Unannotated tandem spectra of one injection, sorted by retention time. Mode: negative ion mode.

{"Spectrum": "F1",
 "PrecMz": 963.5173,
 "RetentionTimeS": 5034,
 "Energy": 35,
 "mz_array": [379.1038, 487.3889, 631.1634, 639.0794, 681.1985, 698.1205, 723.5463, 727.5823, 749.1685, 801.3804, 818.8138, 864.9551, 899.0016, 903.6749, 917.2835, 919.5658, 942.8918, 944.1395, 945.3216],
 "intensity_array": [39, 100, 53, 60, 50, 30, 30, 35, 31, 28, 28, 48, 39, 53, 53, 87, 28, 28, 63]}

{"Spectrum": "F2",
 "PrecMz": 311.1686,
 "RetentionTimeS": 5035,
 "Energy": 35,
 "mz_array": [169.9392, 182.9687, 184.0540, 198.0389, 239.1820, 247.2676, 249.2292, 267.2687, 283.2018, 293.1639],
 "intensity_array": [3, 100, 7, 12, 5, 8, 3, 9, 3, 21]}

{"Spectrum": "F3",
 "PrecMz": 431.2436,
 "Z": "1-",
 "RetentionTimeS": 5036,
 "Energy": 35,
 "mz_array": [144.9648, 145.9465, 147.0328, 162.9778, 163.9892, 286.2221, 287.1960, 387.0527, 415.2999],
 "intensity_array": [100, 54, 19, 4, 3, 10, 6, 11, 6]}

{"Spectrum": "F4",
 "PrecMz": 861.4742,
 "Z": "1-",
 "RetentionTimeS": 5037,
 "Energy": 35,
 "mz_array": [260.2522, 261.2913, 277.2122, 278.3290, 303.0576, 304.2094, 305.2897, 321.1827, 322.1715, 347.3772, 438.4107, 565.3127, 581.2691, 584.3458, 631.0280, 656.6441, 816.1044, 844.4516],
 "intensity_array": [23, 5, 11, 6, 4, 9, 4, 60, 31, 5, 5, 5, 3, 6, 3, 4, 8, 100]}

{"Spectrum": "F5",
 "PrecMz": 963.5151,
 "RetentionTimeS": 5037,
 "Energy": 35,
 "mz_array": [477.3251, 537.3428, 595.3656, 596.1907, 799.1248, 812.4009, 818.4255, 847.9254, 851.1520, 904.3495, 906.7992, 919.0796, 927.5172, 935.3890, 943.0910, 945.3199],
 "intensity_array": [10, 14, 17, 28, 12, 32, 63, 32, 45, 48, 10, 81, 21, 52, 77, 100]}

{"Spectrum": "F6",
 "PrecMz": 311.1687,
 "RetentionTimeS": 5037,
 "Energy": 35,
 "mz_array": [170.0127, 182.9562, 184.0893, 197.0553, 198.1453, 239.1854, 247.2194, 267.1901, 268.0820, 283.1930, 293.2694],
 "intensity_array": [4, 100, 11, 4, 10, 3, 6, 8, 4, 4, 26]}

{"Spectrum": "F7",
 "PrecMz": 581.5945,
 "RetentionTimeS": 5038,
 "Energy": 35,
 "mz_array": [268.8566, 280.9196, 324.2396, 330.9770, 333.1856, 339.3143, 381.0381, 429.9658, 430.9478, 435.3260, 451.5392, 466.7695, 477.4783, 485.4189, 487.1954, 489.5292, 495.2739, 501.5799, 505.5031, 509.4197, 519.6641, 521.5144, 534.9959, 537.3585, 546.0948, 549.4091, 562.2623, 563.5781],
 "intensity_array": [15, 12, 8, 56, 7, 9, 63, 7, 8, 18, 10, 11, 11, 8, 6, 20, 21, 13, 6, 6, 8, 13, 35, 42, 10, 8, 6, 100]}

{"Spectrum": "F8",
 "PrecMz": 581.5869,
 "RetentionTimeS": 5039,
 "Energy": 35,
 "mz_array": [281.0395, 310.9130, 318.9297, 331.0961, 351.3505, 365.0383, 380.7666, 383.3478, 389.1247, 429.0981, 477.2568, 478.0559, 483.1096, 493.4365, 504.9513, 507.2032, 509.8229, 512.7670, 518.6549, 522.6759, 535.5399, 536.5828, 537.4846, 539.7509, 553.3087, 559.2905, 562.8862, 563.9189],
 "intensity_array": [17, 8, 12, 33, 24, 19, 17, 26, 11, 10, 15, 8, 24, 25, 11, 13, 8, 8, 15, 10, 12, 30, 55, 16, 16, 14, 26, 100]}

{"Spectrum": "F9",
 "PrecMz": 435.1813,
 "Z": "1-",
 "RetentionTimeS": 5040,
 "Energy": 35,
 "mz_array": [333.0956, 391.2674],
 "intensity_array": [5, 100]}

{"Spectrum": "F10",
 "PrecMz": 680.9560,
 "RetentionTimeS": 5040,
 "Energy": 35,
 "mz_array": [281.1497, 330.9997, 379.1436, 381.0395, 404.2537, 431.1505, 454.1398, 455.5034, 462.4751, 464.3593, 519.2066, 528.8906, 531.1176, 533.9424, 535.2780, 578.1429, 587.5926, 590.4329, 592.6732, 595.6058, 634.3290, 634.9716, 636.3928, 640.9161, 646.6703, 649.4599, 662.1295, 663.3210],
 "intensity_array": [18, 48, 9, 40, 22, 16, 14, 15, 16, 11, 18, 19, 14, 13, 10, 9, 9, 14, 9, 11, 21, 9, 100, 12, 11, 19, 27, 37]}

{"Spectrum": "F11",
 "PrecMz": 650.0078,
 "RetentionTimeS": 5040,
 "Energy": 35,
 "mz_array": [229.1738, 279.0387, 295.3230, 339.6533, 355.2153, 431.3922, 458.4600, 479.1722, 506.3670, 509.5283, 550.8572, 567.3049, 568.3091, 588.5840, 589.2506, 591.8571, 603.0409, 603.9477, 605.2018, 606.1309, 608.4026, 613.1460, 613.8267, 617.3577, 619.7358, 630.1362, 631.4239, 632.4570],
 "intensity_array": [15, 17, 14, 10, 10, 18, 9, 13, 15, 9, 11, 9, 9, 19, 31, 16, 20, 21, 100, 73, 10, 19, 9, 11, 28, 13, 31, 25]}

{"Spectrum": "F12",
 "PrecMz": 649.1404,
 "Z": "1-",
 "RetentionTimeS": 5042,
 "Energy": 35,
 "mz_array": [269.0799, 331.0903, 501.0248, 503.0577, 519.1302, 582.4267, 589.3674, 601.4619, 602.2575, 603.1376, 605.1303, 606.1577, 612.0875, 630.6823, 631.4805],
 "intensity_array": [4, 3, 9, 4, 4, 4, 3, 4, 4, 8, 100, 3, 4, 7, 3]}

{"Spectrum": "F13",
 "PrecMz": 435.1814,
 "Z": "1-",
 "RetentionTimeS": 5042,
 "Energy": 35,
 "mz_array": [333.1205, 391.2324, 417.2783],
 "intensity_array": [3, 100, 5]}

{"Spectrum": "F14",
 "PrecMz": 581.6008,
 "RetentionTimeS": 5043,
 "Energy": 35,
 "mz_array": [168.9712, 218.8881, 243.0947, 269.1417, 281.0958, 309.2159, 331.2318, 381.0043, 399.4537, 435.2770, 441.1942, 465.2764, 467.2405, 477.5414, 481.2432, 485.3406, 487.3364, 503.4211, 520.3111, 521.4044, 522.5516, 523.7463, 535.3502, 537.3012, 538.1088, 553.4782, 563.4067, 564.2403],
 "intensity_array": [14, 12, 11, 25, 23, 9, 29, 21, 17, 23, 9, 10, 13, 16, 29, 14, 20, 10, 9, 25, 12, 13, 12, 74, 21, 25, 100, 16]}

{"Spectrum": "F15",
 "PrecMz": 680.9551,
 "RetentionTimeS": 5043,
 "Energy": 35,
 "mz_array": [255.3200, 280.8710, 331.1250, 342.2429, 381.0400, 431.1513, 447.0385, 481.2121, 487.4465, 550.6368, 569.0358, 573.9487, 585.3987, 587.4194, 606.3180, 607.6195, 609.5563, 614.1795, 629.4274, 633.9689, 635.2538, 636.2549, 637.2297, 650.5384, 652.3637, 654.5265, 662.0843, 663.1196],
 "intensity_array": [30, 32, 20, 15, 47, 29, 21, 43, 14, 13, 9, 11, 8, 8, 9, 8, 23, 13, 9, 20, 17, 100, 25, 8, 8, 21, 51, 42]}

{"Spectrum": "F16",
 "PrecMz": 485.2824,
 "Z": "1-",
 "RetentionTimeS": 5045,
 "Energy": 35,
 "mz_array": [280.1405, 281.2220, 372.2693, 386.2585, 413.2647, 421.4429, 422.3690, 427.3137, 428.3120, 429.2653, 430.2095, 455.2452, 467.3504, 469.2796, 470.3361, 471.3143],
 "intensity_array": [45, 6, 3, 3, 6, 46, 10, 7, 27, 31, 9, 7, 3, 100, 64, 10]}

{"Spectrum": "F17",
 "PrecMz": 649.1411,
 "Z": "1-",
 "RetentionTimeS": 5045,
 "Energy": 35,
 "mz_array": [605.1724, 631.2575],
 "intensity_array": [100, 3]}

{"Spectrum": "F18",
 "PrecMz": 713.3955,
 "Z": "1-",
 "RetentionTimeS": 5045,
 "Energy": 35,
 "mz_array": [252.2641, 269.0611, 279.1019, 280.3503, 281.1375, 282.3532, 300.9208, 314.3857, 397.3005, 442.8708, 445.4658, 447.5372, 448.3159, 453.4984, 460.5252, 477.5576, 481.2254, 508.2396, 545.1396, 613.9516, 633.8677, 653.7548, 655.9565, 666.5470, 667.3417, 693.0300, 694.7982, 695.4984],
 "intensity_array": [8, 13, 6, 16, 10, 12, 10, 7, 12, 11, 10, 5, 7, 5, 17, 10, 6, 5, 6, 4, 9, 5, 4, 11, 100, 31, 8, 17]}

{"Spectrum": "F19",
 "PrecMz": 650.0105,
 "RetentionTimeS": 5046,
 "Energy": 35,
 "mz_array": [213.1911, 237.2263, 325.1589, 353.2773, 394.0950, 403.4625, 412.2816, 455.3300, 459.7038, 479.0740, 503.2831, 504.2533, 521.6408, 537.4737, 549.1786, 567.4436, 569.5875, 577.5422, 589.1241, 589.7710, 592.4890, 593.2554, 604.1398, 605.7159, 608.9328, 631.7781, 632.8495, 635.2560],
 "intensity_array": [12, 12, 15, 10, 7, 7, 22, 12, 24, 17, 10, 7, 16, 12, 8, 8, 7, 8, 16, 14, 19, 15, 15, 100, 8, 38, 8, 17]}

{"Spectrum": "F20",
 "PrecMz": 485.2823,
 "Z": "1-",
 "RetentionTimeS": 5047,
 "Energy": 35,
 "mz_array": [280.1995, 281.1685, 386.2253, 413.2829, 421.3846, 422.3810, 427.4664, 428.2829, 429.2898, 430.3749, 455.3842, 467.3065, 469.2992, 470.2978, 471.3106],
 "intensity_array": [41, 5, 4, 8, 42, 12, 7, 21, 33, 7, 6, 3, 100, 53, 9]}

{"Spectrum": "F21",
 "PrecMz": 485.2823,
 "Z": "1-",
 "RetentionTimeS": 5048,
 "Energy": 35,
 "mz_array": [280.1378, 281.2172, 386.2708, 414.2582, 421.4610, 422.3939, 427.4881, 428.3062, 429.2731, 430.3533, 431.3912, 455.3155, 456.4373, 469.3024, 470.3642, 471.3835, 472.5009],
 "intensity_array": [38, 17, 4, 5, 26, 32, 5, 17, 40, 23, 3, 5, 6, 64, 100, 44, 4]}

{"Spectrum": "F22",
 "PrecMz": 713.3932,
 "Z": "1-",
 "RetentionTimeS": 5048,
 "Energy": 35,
 "mz_array": [265.0239, 279.3475, 280.3022, 281.2636, 397.1804, 413.1423, 434.3770, 445.3732, 456.9346, 459.2229, 460.0291, 469.3254, 491.0288, 493.1064, 495.9219, 571.4910, 583.0535, 591.4189, 624.5431, 642.3868, 658.1846, 667.2873, 669.1556, 681.2521, 693.0118, 693.9755, 695.2433, 707.9918],
 "intensity_array": [6, 7, 16, 14, 9, 9, 6, 8, 5, 31, 7, 11, 6, 4, 10, 11, 6, 10, 4, 6, 5, 100, 6, 4, 25, 9, 33, 6]}

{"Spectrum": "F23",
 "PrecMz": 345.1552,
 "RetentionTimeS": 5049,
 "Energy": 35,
 "mz_array": [113.0534, 161.0720, 178.2267, 183.0436, 184.9194, 195.1602, 230.7853, 257.0380, 269.7068, 271.0585, 281.0665, 283.3226, 285.2202, 299.3042, 300.2398, 301.1201, 311.1460, 330.2657],
 "intensity_array": [9, 44, 3, 100, 5, 3, 4, 6, 5, 7, 6, 3, 7, 6, 5, 24, 5, 5]}

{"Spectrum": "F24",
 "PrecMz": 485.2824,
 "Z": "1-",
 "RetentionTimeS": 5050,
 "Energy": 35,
 "mz_array": [280.1833, 281.1461, 413.3420, 414.2165, 421.3933, 422.3827, 423.3813, 427.2785, 428.2122, 429.3145, 430.4326, 455.1569, 456.3274, 469.2968, 470.3352, 471.3672, 472.3663],
 "intensity_array": [38, 15, 4, 4, 26, 34, 5, 5, 20, 40, 20, 5, 3, 57, 100, 38, 3]}

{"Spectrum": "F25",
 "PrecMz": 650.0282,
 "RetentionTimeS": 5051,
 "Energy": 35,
 "mz_array": [270.1832, 295.2324, 311.3555, 318.3055, 383.8182, 417.1615, 431.5076, 444.7006, 535.9290, 537.7615, 544.8765, 561.6148, 575.7081, 577.5861, 581.2994, 587.8890, 589.1160, 591.8138, 603.5189, 604.1219, 605.2911, 606.4348, 611.1439, 616.4246, 623.2953, 629.8948, 631.3957, 632.4606],
 "intensity_array": [5, 10, 18, 6, 27, 7, 19, 11, 5, 12, 7, 15, 5, 4, 5, 25, 9, 8, 11, 21, 34, 45, 7, 11, 7, 4, 100, 9]}

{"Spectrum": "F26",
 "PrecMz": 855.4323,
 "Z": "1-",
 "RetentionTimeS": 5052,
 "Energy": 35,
 "mz_array": [293.0502, 386.3362, 453.1920, 503.0294, 529.1917, 539.5314, 542.9583, 546.1237, 564.3853, 605.0506, 681.2619, 702.9428, 721.3959, 723.2022, 731.1148, 737.2129, 763.2303, 765.4691, 775.4722, 777.4201, 787.4429, 793.5460, 795.5384, 809.5253, 810.2111, 811.4340, 815.0315, 837.3587],
 "intensity_array": [29, 8, 14, 10, 9, 12, 13, 13, 12, 9, 17, 10, 14, 21, 24, 26, 15, 7, 10, 14, 14, 26, 10, 100, 12, 20, 18, 79]}

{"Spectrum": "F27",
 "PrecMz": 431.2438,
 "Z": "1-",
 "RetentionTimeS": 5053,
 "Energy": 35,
 "mz_array": [145.0077, 162.9697],
 "intensity_array": [100, 4]}

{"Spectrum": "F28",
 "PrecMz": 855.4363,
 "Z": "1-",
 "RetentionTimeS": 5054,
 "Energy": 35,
 "mz_array": [411.1841, 447.3604, 455.1231, 503.3623, 507.8085, 532.5341, 547.1225, 563.1323, 573.4040, 593.2998, 605.1891, 627.8096, 681.1351, 721.4198, 737.7283, 745.2726, 751.4377, 765.3618, 775.6764, 777.3648, 790.8985, 795.4228, 808.7267, 809.3606, 811.5151, 819.1845, 823.6560, 837.3077],
 "intensity_array": [15, 22, 9, 10, 14, 12, 19, 10, 10, 12, 12, 18, 18, 9, 15, 14, 17, 14, 27, 20, 13, 25, 14, 40, 15, 37, 25, 100]}

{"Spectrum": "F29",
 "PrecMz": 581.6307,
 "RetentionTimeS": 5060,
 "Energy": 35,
 "mz_array": [231.1402, 269.1574, 281.1263, 319.1371, 331.1788, 358.9837, 366.0939, 381.2261, 411.4942, 416.9452, 431.1022, 456.7348, 493.4197, 496.9014, 505.7378, 507.1396, 513.1442, 519.8646, 521.4733, 535.1489, 536.0734, 537.3947, 538.3701, 551.2803, 556.6530, 562.8036, 563.4784, 581.6246],
 "intensity_array": [27, 20, 72, 40, 100, 40, 23, 96, 21, 28, 45, 67, 19, 20, 17, 39, 22, 34, 30, 62, 31, 34, 22, 25, 27, 49, 71, 21]}

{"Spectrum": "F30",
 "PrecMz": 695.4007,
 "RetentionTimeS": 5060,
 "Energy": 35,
 "mz_array": [227.1646, 279.1756, 431.3308, 441.3097, 444.9888, 459.0504, 463.2300, 485.1514, 501.2480, 623.5164, 627.2689, 631.0277, 633.3140, 649.1837, 651.2427, 677.4438],
 "intensity_array": [6, 5, 6, 37, 6, 5, 13, 3, 92, 4, 4, 100, 3, 4, 5, 38]}

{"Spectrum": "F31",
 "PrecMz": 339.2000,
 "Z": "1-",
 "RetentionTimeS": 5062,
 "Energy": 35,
 "mz_array": [170.0728, 182.9517, 183.9952, 197.0609, 225.1505, 226.0523, 239.1828, 279.2069, 297.2630, 321.2086],
 "intensity_array": [6, 100, 7, 3, 4, 3, 3, 4, 11, 14]}

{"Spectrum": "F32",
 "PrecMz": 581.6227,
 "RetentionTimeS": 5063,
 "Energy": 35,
 "mz_array": [169.0087, 219.2037, 281.0840, 319.1874, 330.9771, 350.0302, 367.1209, 381.1495, 397.0228, 425.2645, 431.4380, 436.0417, 449.4125, 471.5309, 483.3120, 491.1369, 493.5255, 494.4133, 496.9210, 505.2161, 521.4359, 523.3860, 535.1125, 537.2160, 543.1109, 554.2044, 563.4872, 564.2498],
 "intensity_array": [45, 14, 47, 21, 45, 17, 31, 26, 24, 16, 45, 28, 26, 12, 23, 14, 14, 20, 36, 29, 100, 28, 12, 26, 19, 33, 53, 26]}

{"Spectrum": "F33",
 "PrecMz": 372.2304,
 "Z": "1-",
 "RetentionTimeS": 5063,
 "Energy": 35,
 "mz_array": [139.1502, 143.0526, 149.1856, 167.0925, 180.1140, 203.1644, 220.2471, 221.1904, 234.2970, 284.3312, 287.3023, 288.0381, 297.2633, 312.1248, 317.9853, 324.1308, 325.3446, 326.3891, 327.6945, 342.3948, 344.2797, 354.1269, 354.9135, 356.7036],
 "intensity_array": [3, 3, 22, 49, 4, 7, 6, 12, 9, 5, 12, 12, 4, 8, 3, 5, 5, 9, 5, 5, 10, 100, 7, 5]}

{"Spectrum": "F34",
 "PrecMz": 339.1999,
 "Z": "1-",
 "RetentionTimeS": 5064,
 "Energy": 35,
 "mz_array": [170.0635, 183.0766, 184.0930, 197.0846, 225.0184, 238.9753, 275.3013, 279.2272, 295.3318, 297.2585, 321.3281],
 "intensity_array": [5, 100, 9, 7, 4, 4, 5, 4, 5, 17, 14]}

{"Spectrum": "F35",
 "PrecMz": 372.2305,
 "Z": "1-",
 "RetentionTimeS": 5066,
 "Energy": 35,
 "mz_array": [149.1129, 162.9204, 167.0188, 204.0681, 221.1267, 230.1647, 259.9972, 262.1225, 287.2122, 297.3085, 309.3473, 313.3857, 326.8831, 328.0520, 329.3214, 338.1605, 353.2431, 354.3517, 355.2570],
 "intensity_array": [21, 5, 39, 9, 12, 10, 3, 5, 31, 4, 4, 3, 3, 10, 4, 5, 17, 100, 5]}

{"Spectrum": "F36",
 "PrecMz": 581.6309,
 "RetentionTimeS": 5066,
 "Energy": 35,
 "mz_array": [225.1082, 269.1050, 281.1909, 287.1756, 303.2328, 319.1652, 331.1426, 381.2279, 431.1536, 433.4047, 469.2686, 479.2097, 491.2004, 497.0456, 507.1409, 511.7666, 518.0090, 519.5314, 521.6580, 523.4678, 535.2752, 537.7267, 538.4522, 542.2175, 545.1230, 553.5767, 563.4720, 564.2089],
 "intensity_array": [17, 60, 42, 9, 11, 43, 38, 69, 20, 19, 18, 11, 13, 32, 15, 18, 9, 14, 41, 24, 10, 10, 9, 13, 10, 13, 100, 19]}

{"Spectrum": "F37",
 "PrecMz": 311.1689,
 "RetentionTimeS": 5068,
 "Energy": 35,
 "mz_array": [183.0434, 184.0182, 197.8665, 247.2436, 249.3072, 253.1808, 267.1734, 268.0208, 283.2244, 293.3206],
 "intensity_array": [100, 13, 15, 7, 8, 5, 22, 4, 4, 31]}

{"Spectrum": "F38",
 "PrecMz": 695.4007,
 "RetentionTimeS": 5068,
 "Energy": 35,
 "mz_array": [227.1578, 249.1917, 415.3345, 441.3270, 445.3614, 463.3375, 501.1595, 631.0302, 635.6126, 650.9781, 651.6501, 674.7250, 677.3553],
 "intensity_array": [10, 11, 5, 34, 4, 18, 51, 100, 4, 11, 3, 3, 45]}

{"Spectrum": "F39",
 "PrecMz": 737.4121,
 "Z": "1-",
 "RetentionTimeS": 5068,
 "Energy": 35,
 "mz_array": [277.3447, 295.2142, 313.0287, 332.3539, 403.3824, 421.3231, 455.3693, 457.4954, 465.5661, 483.3146, 498.9457, 501.2862, 519.5046, 537.4409, 543.3624, 586.8925, 607.2231, 621.4597, 639.2388, 665.6338, 677.3712, 678.7145, 679.5056, 693.2631, 697.0036, 701.5470, 717.2299, 719.3053],
 "intensity_array": [17, 13, 13, 19, 11, 13, 13, 15, 31, 30, 10, 70, 47, 12, 11, 20, 11, 100, 37, 12, 53, 13, 17, 18, 10, 29, 11, 84]}

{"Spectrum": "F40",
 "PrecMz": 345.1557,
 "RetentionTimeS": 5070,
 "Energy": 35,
 "mz_array": [100.9326, 113.1022, 125.0903, 142.9255, 146.9701, 161.0611, 183.1388, 184.0061, 197.0192, 203.0939, 227.0231, 243.1782, 257.1837, 263.0404, 268.8234, 273.3082, 280.9661, 282.6969, 287.0974, 298.3062, 298.9656, 301.1826, 312.3347, 313.3049, 314.8298, 325.2339, 327.2664],
 "intensity_array": [4, 8, 3, 4, 8, 55, 100, 9, 3, 3, 6, 4, 5, 7, 7, 4, 6, 3, 8, 4, 8, 53, 5, 4, 4, 3, 91]}

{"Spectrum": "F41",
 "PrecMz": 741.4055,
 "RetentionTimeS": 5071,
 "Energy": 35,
 "mz_array": [280.2232, 367.2360, 411.4180, 431.4866, 445.3450, 459.4787, 461.5656, 478.6938, 481.7274, 493.3111, 505.2670, 506.2737, 515.3287, 572.6511, 587.4339, 604.2200, 617.3985, 650.8416, 651.5783, 668.0542, 673.6317, 677.0578, 679.3539, 683.6551, 695.1208, 697.3376, 705.5632, 723.4968],
 "intensity_array": [14, 12, 8, 8, 14, 12, 7, 10, 7, 8, 100, 9, 8, 27, 11, 14, 13, 20, 14, 14, 15, 30, 9, 21, 32, 58, 21, 18]}

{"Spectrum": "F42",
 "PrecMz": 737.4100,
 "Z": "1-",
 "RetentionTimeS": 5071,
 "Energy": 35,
 "mz_array": [210.8129, 268.9286, 403.4277, 447.3824, 477.3466, 483.4980, 501.3428, 507.2974, 509.8512, 513.7531, 519.5029, 537.4140, 575.5524, 593.2982, 605.3536, 621.3716, 623.4756, 631.5209, 639.5633, 673.2639, 677.1785, 691.4437, 693.3386, 695.2741, 701.4977, 717.2683, 718.4770, 719.5453],
 "intensity_array": [9, 7, 13, 8, 14, 45, 100, 9, 8, 10, 60, 12, 8, 7, 11, 87, 8, 8, 14, 7, 12, 9, 44, 8, 25, 19, 14, 49]}

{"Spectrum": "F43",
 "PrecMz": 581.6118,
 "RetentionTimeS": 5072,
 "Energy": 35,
 "mz_array": [169.0150, 280.9523, 318.9314, 320.3014, 331.0691, 335.3630, 343.1159, 365.3672, 373.1462, 381.1506, 382.1692, 414.1564, 433.1061, 461.4808, 507.2849, 509.3079, 519.7382, 521.5805, 523.4523, 535.3102, 537.3768, 538.3824, 545.4245, 547.5009, 553.2819, 553.8909, 555.2371, 563.4114],
 "intensity_array": [22, 39, 47, 14, 100, 13, 14, 32, 14, 20, 18, 27, 13, 15, 29, 45, 54, 39, 49, 70, 48, 19, 48, 25, 13, 32, 16, 82]}

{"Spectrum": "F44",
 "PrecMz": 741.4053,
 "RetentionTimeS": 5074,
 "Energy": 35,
 "mz_array": [279.2916, 387.1674, 415.2127, 433.1644, 505.2657, 511.4819, 518.0563, 525.2936, 527.3739, 534.9114, 571.7569, 636.6109, 639.4595, 653.2795, 657.3754, 667.0659, 672.5109, 678.7205, 684.8559, 695.1896, 696.0588, 697.5230, 703.3124, 713.1797, 720.8454, 721.8392, 722.7772, 723.7806],
 "intensity_array": [71, 10, 15, 10, 87, 9, 39, 11, 11, 13, 16, 47, 10, 8, 13, 24, 12, 35, 14, 100, 7, 49, 19, 17, 13, 48, 10, 15]}

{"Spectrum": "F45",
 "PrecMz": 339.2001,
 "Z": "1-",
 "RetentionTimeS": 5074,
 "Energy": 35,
 "mz_array": [170.1347, 183.0133, 184.0739, 184.9921, 189.1221, 225.1367, 226.0789, 239.2668, 240.1706, 242.0460, 253.0721, 275.2798, 279.2793, 297.2374, 298.3238, 321.2017, 322.2767, 323.0020],
 "intensity_array": [7, 100, 37, 8, 24, 4, 4, 6, 4, 3, 3, 5, 4, 18, 9, 8, 10, 4]}

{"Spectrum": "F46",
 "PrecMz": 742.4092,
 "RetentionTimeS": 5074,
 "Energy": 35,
 "mz_array": [393.2871, 412.4934, 430.1824, 435.9504, 479.5079, 485.3053, 505.2358, 506.3962, 589.7744, 616.5897, 622.5271, 637.1734, 658.3177, 667.9468, 669.5610, 679.9656, 682.3934, 684.5234, 695.6122, 696.3241, 697.4808, 704.3069, 709.6592, 720.8568, 723.3112, 724.5067, 725.9058, 726.6714],
 "intensity_array": [29, 66, 34, 21, 38, 22, 28, 40, 28, 30, 34, 25, 18, 27, 19, 19, 33, 23, 25, 39, 80, 29, 20, 81, 100, 36, 21, 19]}

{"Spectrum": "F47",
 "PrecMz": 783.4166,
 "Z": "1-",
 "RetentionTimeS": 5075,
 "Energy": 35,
 "mz_array": [369.6964, 435.9825, 437.0673, 451.3395, 453.4662, 489.0822, 551.3638, 592.1578, 593.2602, 607.3299, 621.4261, 639.3691, 646.2690, 683.7947, 701.7121, 703.1146, 712.6462, 719.3159, 725.6193, 737.5479, 739.1479, 747.5762, 762.8165, 764.3510, 765.1773, 765.8315, 766.6519, 767.5573],
 "intensity_array": [9, 7, 7, 13, 7, 5, 5, 6, 7, 30, 22, 17, 14, 7, 12, 15, 7, 9, 16, 100, 26, 14, 36, 13, 63, 11, 8, 9]}

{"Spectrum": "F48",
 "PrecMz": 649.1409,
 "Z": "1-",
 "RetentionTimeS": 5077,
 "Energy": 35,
 "mz_array": [246.8396, 315.0324, 398.9371, 447.3684, 485.3410, 486.7810, 575.2524, 584.5779, 588.4792, 589.4419, 603.3594, 605.2672],
 "intensity_array": [4, 4, 11, 4, 10, 4, 3, 5, 4, 5, 7, 100]}

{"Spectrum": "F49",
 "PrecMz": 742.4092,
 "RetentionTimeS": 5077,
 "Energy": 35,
 "mz_array": [280.2545, 293.0522, 295.1762, 302.2173, 393.0854, 412.3498, 445.0519, 461.3202, 479.3093, 483.3766, 503.9211, 505.5366, 539.3082, 605.4068, 637.8757, 652.1003, 658.2083, 674.5133, 677.7242, 692.2333, 695.9189, 697.4684, 698.7364, 721.9644, 723.3904, 724.4194, 725.8954, 726.7371],
 "intensity_array": [14, 12, 24, 10, 15, 63, 17, 15, 23, 49, 20, 77, 16, 18, 10, 16, 15, 48, 10, 13, 38, 100, 15, 34, 34, 47, 18, 10]}

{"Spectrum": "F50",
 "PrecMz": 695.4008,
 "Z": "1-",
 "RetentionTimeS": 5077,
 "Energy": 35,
 "mz_array": [227.1764, 250.1871, 279.1359, 416.3818, 441.4351, 442.3629, 445.2017, 446.1430, 459.3971, 462.3420, 463.3188, 464.3352, 465.3951, 466.4568, 502.1234, 528.7572, 562.5410, 565.0605, 612.0966, 632.0899, 636.4899, 638.1558, 649.9766, 652.0057, 668.4070, 677.2482, 678.3246, 691.7471],
 "intensity_array": [8, 5, 15, 13, 20, 27, 18, 6, 21, 20, 26, 18, 6, 8, 47, 7, 10, 13, 6, 43, 7, 6, 25, 11, 6, 23, 100, 12]}

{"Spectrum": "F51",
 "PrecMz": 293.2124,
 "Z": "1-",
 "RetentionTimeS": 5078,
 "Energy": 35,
 "mz_array": [97.0395, 113.1300, 163.0522, 179.1276, 181.0625, 191.1392, 195.1441, 196.1889, 205.1208, 207.1579, 221.2592, 223.1684, 224.1830, 231.2688, 233.1424, 236.0334, 243.0017, 249.1187, 275.3179],
 "intensity_array": [5, 5, 7, 20, 5, 4, 53, 20, 33, 3, 5, 12, 12, 9, 6, 12, 4, 30, 100]}

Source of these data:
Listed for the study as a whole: Petroselinum crispum, blank sample
MS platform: LTQ-FT (Thermo Fisher Scientific)
Sample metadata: cultivar: Paramount; organism: Petroselinum crispum; tissue: shoot; treatment: greenhouse grown
Title: LC-MS analysis of parsley
Repository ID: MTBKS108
